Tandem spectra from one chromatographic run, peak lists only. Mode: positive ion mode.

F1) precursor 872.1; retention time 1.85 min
mz	Rel. Int. %
872.0	100
830.0	33
822.1	34
817.3	26
796.3	48
791.8	33
648.9	22
637.8	21
618.1	41
606.7	36
589.8	50
400.0	37
398.8	55
376.0	28

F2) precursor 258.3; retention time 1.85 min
mz	Rel. Int. %
258.2	100
258.1	16
256.3	20
256.3	18
239.2	20
234.9	15
217.0	6
201.2	26
193.9	22
189.4	22
185.6	21
173.2	37
115.1	20
103.8	25

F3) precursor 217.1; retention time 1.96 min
mz	Rel. Int. %
217.1	100
215.1	40
215.0	33
193.0	50
175.0	53
169.9	28
155.1	33
135.1	32
88.3	5
76.8	5

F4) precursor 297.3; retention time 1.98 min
mz	Rel. Int. %
297.2	100
297.2	32
275.3	29
275.2	27
263.2	28
257.3	26
255.2	32
254.9	53
250.7	33
240.2	42
239.2	42
218.9	29
207.4	29
112.1	43

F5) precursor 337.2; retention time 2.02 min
mz	Rel. Int. %
337.5	5
337.5	4
337.1	100
336.8	12
335.2	13
335.0	11
311.2	10
201.1	15
115.8	4
105.4	5
86.0	16

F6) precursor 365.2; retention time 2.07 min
mz	Rel. Int. %
365.1	100
363.3	27
345.2	27
343.2	27
339.2	16
323.2	19
322.9	18
315.1	19
305.2	29
299.2	18
223.1	33
194.5	8
131.0	35
78.1	28

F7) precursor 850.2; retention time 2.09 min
mz	Rel. Int. %
850.0	100
809.0	32
809.0	44
808.0	30
736.0	29
696.0	31
676.0	76
584.0	28
544.0	43
472.0	28
451.9	25
418.1	33
246.9	31
81.4	28

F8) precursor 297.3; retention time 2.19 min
mz	Rel. Int. %
297.5	28
297.2	100
297.2	44
295.2	50
292.0	43
273.0	29
258.9	37
257.4	44
257.3	41
230.9	36
221.2	39
145.9	36
137.0	48
90.8	46

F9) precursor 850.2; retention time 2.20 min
mz	Rel. Int. %
850.2	32
850.1	100
808.0	27
808.0	45
694.0	28
686.7	31
676.0	26
520.8	31
484.9	32
398.1	27
370.0	32
358.0	29
297.9	37
183.4	26

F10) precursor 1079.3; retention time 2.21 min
mz	Rel. Int. %
944.0	45
916.2	35
912.4	34
869.3	39
744.1	32
732.9	37
538.9	37
429.1	33
308.2	52
158.1	100
157.1	93
154.1	43
154.1	53
137.0	56

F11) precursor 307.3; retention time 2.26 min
mz	Rel. Int. %
307.2	40
307.1	41
305.3	55
305.2	56
294.0	41
273.2	42
267.9	63
266.0	51
262.0	49
245.9	59
244.0	100
173.0	40
169.0	54
155.0	48

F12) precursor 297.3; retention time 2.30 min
mz	Rel. Int. %
297.3	42
297.2	77
297.2	23
294.9	31
275.3	29
261.2	30
257.3	100
239.1	43
221.0	22
207.6	4
184.1	31
173.2	30
115.1	35
95.1	37

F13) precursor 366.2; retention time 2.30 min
mz	Rel. Int. %
366.3	100
366.1	62
345.5	17
320.2	38
316.2	88
305.3	81
299.2	65
290.8	29
285.2	94
254.9	60
239.0	27
239.0	52
178.1	88
90.3	10

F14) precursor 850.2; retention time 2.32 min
mz	Rel. Int. %
850.0	100
808.0	79
763.3	38
747.7	47
594.9	47
558.7	43
544.0	48
485.7	88
431.0	40
288.0	44
209.4	33
187.1	35
184.0	35
155.0	36

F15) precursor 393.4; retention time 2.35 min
mz	Rel. Int. %
393.3	100
391.3	23
377.9	19
377.4	14
376.7	23
374.2	39
347.2	37
345.2	19
335.1	43
334.9	28
279.2	27
263.1	40
150.0	37
116.4	37

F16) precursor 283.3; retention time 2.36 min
mz	Rel. Int. %
283.3	54
283.2	18
281.2	100
281.1	39
280.9	45
266.9	5
248.2	28
247.1	47
185.2	59
123.1	18
97.0	58
95.1	18

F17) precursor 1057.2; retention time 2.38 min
mz	Rel. Int. %
1007.2	33
985.0	25
958.0	30
949.9	33
945.0	24
944.0	100
824.8	43
806.6	24
800.1	34
792.1	28
774.6	30
748.4	27
678.0	30
141.1	33

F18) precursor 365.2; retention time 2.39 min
mz	Rel. Int. %
365.3	5
365.2	7
365.1	100
363.2	7
363.2	8
354.8	9
346.9	9
342.2	13
311.9	4
302.5	11
298.9	14
193.4	5
143.3	7
109.1	10

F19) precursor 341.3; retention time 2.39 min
mz	Rel. Int. %
341.3	100
326.0	46
298.1	31
285.3	21
274.4	18
274.2	12
274.1	19
273.9	9
265.1	19

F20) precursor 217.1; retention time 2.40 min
mz	Rel. Int. %
217.1	100
215.1	40
215.1	21
198.9	29
175.0	30
139.0	24
108.9	11

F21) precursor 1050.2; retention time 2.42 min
mz	Rel. Int. %
1000.5	26
944.0	34
937.9	28
841.2	29
833.6	26
792.9	28
694.0	26
603.8	25
356.2	32
250.2	29
132.1	24
129.1	100
128.7	37
82.8	43

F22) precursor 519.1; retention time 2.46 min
mz	Rel. Int. %
508.0	36
507.5	40
503.5	12
503.1	24
498.5	44
480.5	100
475.3	44
474.9	7
470.8	38
451.5	30
260.4	38
227.0	33
226.1	4
161.0	36

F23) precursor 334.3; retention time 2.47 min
mz	Rel. Int. %
318.3	66
279.1	81
277.2	68
276.6	60
269.0	43
249.1	57
213.6	92
198.5	75
149.1	100
145.1	92
107.8	87
90.9	15
89.2	43

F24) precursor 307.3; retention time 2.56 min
mz	Rel. Int. %
305.2	56
277.1	25
267.1	26
244.0	100
242.0	26
238.1	30
233.9	39
212.9	33
195.9	26
178.0	38
168.0	39
155.9	24
124.1	44
110.8	29

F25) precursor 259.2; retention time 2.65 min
mz	Rel. Int. %
259.4	16
257.3	100
256.9	9
243.0	39
240.1	60
236.9	58
77.4	5

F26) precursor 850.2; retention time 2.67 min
mz	Rel. Int. %
850.1	100
777.8	40
677.0	40
655.9	35
636.0	35
613.5	32
531.2	33
451.9	32
444.8	36
414.8	30
349.4	36
277.0	32
236.9	28
154.1	36

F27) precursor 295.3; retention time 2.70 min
mz	Rel. Int. %
293.2	49
293.2	51
280.2	88
277.2	86
257.3	80
249.2	90
239.2	74
237.2	96
217.5	55
153.7	100

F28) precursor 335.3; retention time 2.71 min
mz	Rel. Int. %
335.2	69
333.2	82
285.7	100
285.1	59
283.6	53
161.0	92
127.6	10
80.5	35

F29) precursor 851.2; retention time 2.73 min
mz	Rel. Int. %
808.0	100
767.3	49
563.9	41
558.3	52
551.9	43
549.8	43
525.9	45
524.0	43
451.9	59
411.9	40
390.9	50
317.9	54
306.0	50
248.3	55

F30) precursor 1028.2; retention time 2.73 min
mz	Rel. Int. %
980.6	31
944.0	100
909.9	31
859.0	53
810.8	44
796.3	30
710.9	52
708.9	43
613.8	35
568.8	41
438.3	45
263.5	33
231.1	53
99.1	53

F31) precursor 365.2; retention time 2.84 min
mz	Rel. Int. %
365.1	100
363.3	14
347.2	14
342.2	15
326.2	11
307.9	11
258.0	13
254.0	16
252.3	24
232.6	18
212.1	13
181.2	16
163.4	10
113.7	25

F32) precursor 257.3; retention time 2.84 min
mz	Rel. Int. %
257.2	100
257.1	54
239.2	35
229.2	39
219.2	48
207.0	45
195.9	39
177.3	37
167.2	36
141.6	27
113.1	37
95.1	50

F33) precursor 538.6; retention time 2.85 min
mz	Rel. Int. %
538.2	36
528.0	46
510.0	38
507.5	46
498.5	31
489.5	100
450.9	38
447.0	32
444.9	28
334.9	37
267.3	34
245.9	29
220.9	37
216.9	42

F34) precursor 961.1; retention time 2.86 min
mz	Rel. Int. %
961.0	100
922.3	30
856.5	35
845.1	34
819.5	43
791.5	33
701.8	39
672.9	33
619.9	39
530.6	30
453.8	47
354.9	54
351.1	57
239.0	32

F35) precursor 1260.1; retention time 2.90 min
mz	Rel. Int. %
1209.0	38
1193.0	51
1143.8	38
1122.0	41
1091.2	40
1036.9	50
944.0	100
339.2	49
337.1	41
336.2	52
229.1	40
196.1	37
157.4	45
129.1	38

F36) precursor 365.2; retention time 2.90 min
mz	Rel. Int. %
365.2	17
365.1	100
333.3	13
299.2	13
284.2	14
283.1	13
280.9	14
270.9	13
243.1	17
196.0	14
194.1	13
194.1	13
145.0	19
131.0	19

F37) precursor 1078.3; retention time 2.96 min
mz	Rel. Int. %
1032.1	39
1018.9	42
956.3	41
781.9	39
693.9	51
616.8	51
544.8	40
159.1	43
158.1	44
158.1	44
157.1	97
157.0	56
154.1	100
144.5	44

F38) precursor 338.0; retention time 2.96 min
mz	Rel. Int. %
338.1	100
337.9	34
326.9	5
314.1	30
313.7	38
312.2	45
310.2	37
296.1	49
285.2	60
246.6	60
213.4	5
170.1	30
92.5	40

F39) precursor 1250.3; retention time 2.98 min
mz	Rel. Int. %
1167.8	25
1038.9	24
1019.0	32
992.8	18
987.0	21
946.8	20
945.1	19
945.0	38
944.0	100
673.0	21
656.8	19
621.0	23
482.8	19
234.1	21

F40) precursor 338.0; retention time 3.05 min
mz	Rel. Int. %
338.2	40
338.1	100
338.1	44
337.9	61
315.4	39
315.2	41
313.1	34
289.2	33
279.4	36
276.7	65
263.7	46
219.6	38
159.0	35
118.0	66

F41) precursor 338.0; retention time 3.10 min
mz	Rel. Int. %
338.2	88
338.1	80
337.9	53
336.1	31
325.2	67
313.2	59
303.0	82
301.0	80
294.7	53
291.1	65
277.2	61
238.0	10
123.0	100

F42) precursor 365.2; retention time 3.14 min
mz	Rel. Int. %
365.1	100
365.0	21
363.2	25
323.2	23
323.0	29
322.3	26
317.2	23
283.0	21
281.2	21
274.0	26
273.0	26
241.9	24
241.1	21
162.5	17

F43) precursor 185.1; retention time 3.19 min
mz	Rel. Int. %
185.1	100
185.1	31
183.1	25
165.8	25
163.1	27
157.1	26
157.0	23
146.1	24
145.1	24
144.0	26
127.1	34
117.0	26
116.0	27
112.9	28

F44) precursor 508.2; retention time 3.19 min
mz	Rel. Int. %
508.2	60
482.9	26
461.3	14
458.2	34
457.7	31
457.2	100
443.8	31
428.2	51
368.7	37
339.0	27
262.9	25
194.1	38
175.0	29
171.4	29

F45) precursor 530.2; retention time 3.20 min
mz	Rel. Int. %
530.2	62
528.2	38
527.7	43
527.0	14
510.0	6
507.5	38
480.5	34
479.7	58
479.2	100
398.2	30
383.2	16
367.0	14
144.9	5

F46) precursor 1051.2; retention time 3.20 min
mz	Rel. Int. %
1010.0	38
978.2	37
944.0	100
918.1	28
902.9	45
896.4	30
891.9	36
882.7	28
772.4	51
753.6	38
710.9	31
132.1	51
129.1	54
129.1	70

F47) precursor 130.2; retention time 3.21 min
mz	Rel. Int. %
130.2	100
127.8	28
98.0	32

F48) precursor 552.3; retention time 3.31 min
mz	Rel. Int. %
552.2	100
549.7	52
536.5	45
528.0	50
527.0	44
519.5	39
518.0	42
510.0	51
509.0	49
501.2	72
472.3	34
419.1	44
398.1	45
396.1	47

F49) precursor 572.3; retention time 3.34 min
mz	Rel. Int. %
549.1	42
529.5	27
524.7	25
524.3	44
523.7	32
523.2	100
494.8	28
473.3	27
472.3	31
460.8	29
413.3	25
301.2	28
297.0	34
227.0	25

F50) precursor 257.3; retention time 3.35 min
mz	Rel. Int. %
257.2	100
257.1	30
257.1	39
241.1	12
241.1	41
238.2	36
237.2	45
217.3	13
200.1	31
195.1	34
157.9	26
145.0	48
135.1	37
115.0	31

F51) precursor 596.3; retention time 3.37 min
mz	Rel. Int. %
596.2	100
595.9	12
576.8	13
546.7	15
546.2	37
545.7	42
545.2	30
519.3	13
516.8	16
477.3	13
449.0	13
222.9	12
176.4	13
151.0	14

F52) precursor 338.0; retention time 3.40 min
mz	Rel. Int. %
338.2	73
338.1	100
336.2	37
333.3	21
317.9	42
314.6	86
306.9	36
244.1	55
233.3	44
192.9	22
144.2	36
123.9	49
75.5	33

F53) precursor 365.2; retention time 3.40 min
mz	Rel. Int. %
365.5	5
365.1	100
360.9	6
346.4	4
346.3	26
326.1	18
322.1	17
317.2	29
312.8	3
266.6	6
261.2	17
132.3	10
131.1	19
105.2	28

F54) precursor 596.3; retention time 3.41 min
mz	Rel. Int. %
596.2	100
596.2	28
594.1	41
564.0	36
553.2	30
545.7	34
545.2	34
519.8	11
516.8	30
516.3	28
514.3	46
505.1	21
365.0	22
309.0	26

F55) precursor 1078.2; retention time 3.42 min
mz	Rel. Int. %
1062.0	41
954.8	36
947.4	28
944.0	88
902.5	32
902.4	43
823.6	38
661.0	32
401.1	28
301.2	39
175.0	35
157.1	100
157.0	33
154.1	38

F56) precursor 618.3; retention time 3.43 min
mz	Rel. Int. %
618.2	86
567.8	38
567.3	100
540.8	32
538.3	41
527.3	31
497.0	27
397.9	28
397.2	42
375.3	37
337.9	32
307.1	34
305.2	30
217.1	30

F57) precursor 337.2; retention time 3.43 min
mz	Rel. Int. %
337.4	7
337.1	8
337.1	100
335.2	7
334.6	7
334.3	6
329.2	5
319.3	7
292.9	7
275.1	13
264.6	12
251.5	10
209.1	11
136.1	8

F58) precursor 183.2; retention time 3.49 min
mz	Rel. Int. %
183.2	87
179.0	25
163.1	32
160.0	24
157.1	41
156.1	100
147.1	34
145.1	59
142.0	32
141.0	28
138.2	23
98.0	41
91.1	33

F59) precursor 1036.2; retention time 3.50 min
mz	Rel. Int. %
989.2	24
972.6	27
944.1	24
944.0	100
936.9	43
915.9	32
824.9	31
812.4	50
759.9	33
564.6	38
537.6	25
405.0	56
400.9	30
393.5	27

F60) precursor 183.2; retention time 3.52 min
mz	Rel. Int. %
183.2	40
157.1	24
156.1	100
142.0	32
139.0	4
137.0	33
132.0	12
127.1	25
126.0	20
117.0	28
108.5	37
93.9	4

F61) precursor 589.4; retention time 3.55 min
mz	Rel. Int. %
589.3	100
586.3	46
565.2	30
545.7	15
543.1	32
539.3	52
525.9	26
503.0	29
498.2	23
448.0	31
252.8	5
216.1	10
169.0	23
154.4	5

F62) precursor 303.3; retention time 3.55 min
mz	Rel. Int. %
303.2	15
301.2	60
301.2	58
298.8	55
289.3	77
281.9	26
269.1	57
264.2	68
205.2	75
188.9	100
135.0	19
79.7	9

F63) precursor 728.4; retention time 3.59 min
mz	Rel. Int. %
728.8	43
728.3	100
683.0	32
678.8	41
677.8	41
677.3	51
677.3	41
669.3	36
668.3	37
609.8	40
421.2	40
417.8	45
413.3	41
356.9	38

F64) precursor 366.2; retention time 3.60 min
mz	Rel. Int. %
366.1	100
344.3	23
343.1	53
329.7	27
322.2	8
299.2	62
229.0	67
202.1	67
166.0	52
106.0	61

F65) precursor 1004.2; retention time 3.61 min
mz	Rel. Int. %
976.5	28
958.5	41
949.7	34
944.0	100
913.2	31
859.1	39
853.6	33
807.0	27
797.0	37
790.0	42
703.3	27
671.0	35
670.9	32
121.0	41

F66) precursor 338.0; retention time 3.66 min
mz	Rel. Int. %
338.1	88
337.9	54
336.3	100
332.0	65
313.2	62
295.3	49
261.9	48
240.6	55
228.2	48
212.0	65
177.5	40
170.2	68
163.9	55
147.1	43

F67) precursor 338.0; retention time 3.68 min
mz	Rel. Int. %
338.1	100
337.9	50
335.3	47
335.2	56
321.3	52
313.2	79
299.1	52
297.2	70
289.2	53
280.9	39
262.6	89
219.0	39
205.9	82
197.9	73

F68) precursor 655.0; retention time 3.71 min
mz	Rel. Int. %
638.0	64
599.4	43
524.8	41
523.2	60
465.7	41
397.2	44
358.9	40
357.9	40
339.9	100
339.0	42
338.1	52
338.0	52
337.9	38
337.1	40

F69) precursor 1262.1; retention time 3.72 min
mz	Rel. Int. %
1175.4	41
1165.2	29
1128.7	25
1111.7	29
945.0	49
944.0	88
820.9	33
682.7	27
570.4	29
341.9	25
341.0	25
339.9	100
337.9	73
326.0	37

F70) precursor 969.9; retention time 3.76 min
mz	Rel. Int. %
931.9	41
893.5	37
892.4	37
782.8	39
770.8	37
769.4	57
760.7	56
712.1	44
652.9	41
339.9	43
337.9	100
337.9	39
330.9	39
302.9	37

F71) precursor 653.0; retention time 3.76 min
mz	Rel. Int. %
640.5	31
625.5	37
581.2	52
422.0	30
358.0	33
340.9	43
340.9	32
339.9	46
339.9	61
338.1	100
337.9	48
337.1	50
148.4	48
76.7	44

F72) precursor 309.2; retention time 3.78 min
mz	Rel. Int. %
309.2	27
309.1	100
307.2	28
307.1	27
277.8	15
253.2	46
172.3	37
161.1	54
126.0	37

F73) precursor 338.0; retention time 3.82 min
mz	Rel. Int. %
338.1	47
338.1	100
337.9	54
333.1	42
312.2	47
311.2	41
302.9	48
278.1	69
256.1	53
251.0	49
225.0	41
208.8	75
194.9	54
181.2	43

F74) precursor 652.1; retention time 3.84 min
mz	Rel. Int. %
623.3	50
611.1	42
550.3	47
520.8	48
382.8	40
355.9	50
346.9	51
339.9	44
338.9	100
338.1	67
337.9	81
337.1	79
309.2	49
196.5	42

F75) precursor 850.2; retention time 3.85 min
mz	Rel. Int. %
850.0	74
808.0	100
773.6	41
742.2	51
737.5	52
676.0	48
564.0	31
452.0	48
395.2	29
379.1	42
315.2	34
299.9	46
248.6	51
133.0	52

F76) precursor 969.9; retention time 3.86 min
mz	Rel. Int. %
906.9	31
859.0	36
847.3	36
799.9	29
745.9	33
656.9	37
652.8	42
575.0	30
546.0	42
512.3	42
341.0	32
340.0	34
339.9	82
337.9	100

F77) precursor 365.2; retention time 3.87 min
mz	Rel. Int. %
365.1	100
363.3	24
363.3	19
362.7	16
338.2	35
332.7	30
317.2	17
315.2	34
306.3	22
305.2	17
298.2	26
243.1	25
226.9	28
159.0	28

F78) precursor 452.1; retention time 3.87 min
mz	Rel. Int. %
450.4	25
387.1	44
340.0	29
339.9	65
338.9	24
338.0	23
338.0	35
337.9	100
323.2	39
317.0	29
293.2	37
291.2	5
223.4	6

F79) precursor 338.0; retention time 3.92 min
mz	Rel. Int. %
338.1	100
337.9	83
335.2	43
301.6	54
297.2	41
295.0	42
285.3	50
271.2	38
250.4	71
225.1	52
214.0	48
172.2	48
154.1	68
104.3	51

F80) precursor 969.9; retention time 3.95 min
mz	Rel. Int. %
913.0	38
894.2	25
871.3	35
756.4	24
656.9	28
652.8	31
534.9	25
497.2	33
398.8	24
339.9	100
338.9	41
337.9	85
320.5	25
142.0	34

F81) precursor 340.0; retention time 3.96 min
mz	Rel. Int. %
340.2	38
339.9	100
338.1	54
337.1	50
310.9	32
307.5	38
297.1	40
276.5	33
273.2	35
269.6	37
242.9	31
241.1	30
136.5	38
113.1	43

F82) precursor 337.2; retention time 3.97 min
mz	Rel. Int. %
337.2	29
337.1	100
335.2	33
310.9	20
286.0	25
246.4	20
243.0	12
231.3	31
229.1	34

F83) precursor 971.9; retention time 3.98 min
mz	Rel. Int. %
905.7	26
868.0	27
814.9	34
764.8	32
735.5	34
657.8	24
642.7	30
566.9	28
496.9	32
355.9	39
339.9	60
337.9	100
109.9	28
78.2	34

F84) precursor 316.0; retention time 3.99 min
mz	Rel. Int. %
271.6	38
270.0	57
268.0	36
217.0	35
209.9	33
207.9	100
206.9	49
192.9	42
162.0	53
160.0	38
150.1	43
149.1	39
134.0	39
130.7	35

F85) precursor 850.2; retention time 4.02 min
mz	Rel. Int. %
850.4	35
850.0	71
808.0	100
763.8	45
747.3	42
578.8	37
550.1	36
450.8	35
353.9	34
337.9	33
319.9	57
298.7	34
292.0	42
215.2	43

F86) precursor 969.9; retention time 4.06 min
mz	Rel. Int. %
913.7	24
907.3	25
803.5	35
654.9	37
652.8	30
357.9	30
340.9	53
339.9	53
338.9	25
337.9	100
286.8	27
220.9	26
187.1	30
177.7	25

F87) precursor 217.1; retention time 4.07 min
mz	Rel. Int. %
217.1	14
217.1	100
215.1	31
215.1	42
206.4	35
200.9	27
199.0	34
177.0	32
134.1	18
130.3	4
79.8	38

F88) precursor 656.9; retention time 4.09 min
mz	Rel. Int. %
657.1	18
579.3	16
521.8	16
448.9	16
444.9	16
341.9	22
340.9	17
339.9	100
339.1	21
338.9	21
337.9	91
337.1	19
216.9	21
177.8	16

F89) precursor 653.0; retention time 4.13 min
mz	Rel. Int. %
651.3	20
607.1	10
595.4	10
414.3	10
350.1	13
340.9	9
339.9	34
338.9	11
338.1	27
338.0	11
337.9	100
337.1	17
152.5	9
94.4	13

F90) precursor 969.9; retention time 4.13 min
mz	Rel. Int. %
821.2	21
707.3	15
664.8	16
657.9	15
654.8	34
653.9	17
631.8	15
355.9	15
340.9	19
339.9	77
337.9	100
322.9	17
272.1	17
135.1	16

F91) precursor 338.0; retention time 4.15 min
mz	Rel. Int. %
338.3	64
338.1	51
337.9	100
337.6	28
334.0	21
331.2	33
293.4	28
273.3	22
270.9	25
234.2	31
200.1	35
190.9	32
154.2	21
139.3	25

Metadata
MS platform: maXis
Preparation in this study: Skin swabs extracted in 50% ethanol, analysed by LC-MS/MS on a Bruker maXis qTOF.
Run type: standard
Material: beauty product
Dataset: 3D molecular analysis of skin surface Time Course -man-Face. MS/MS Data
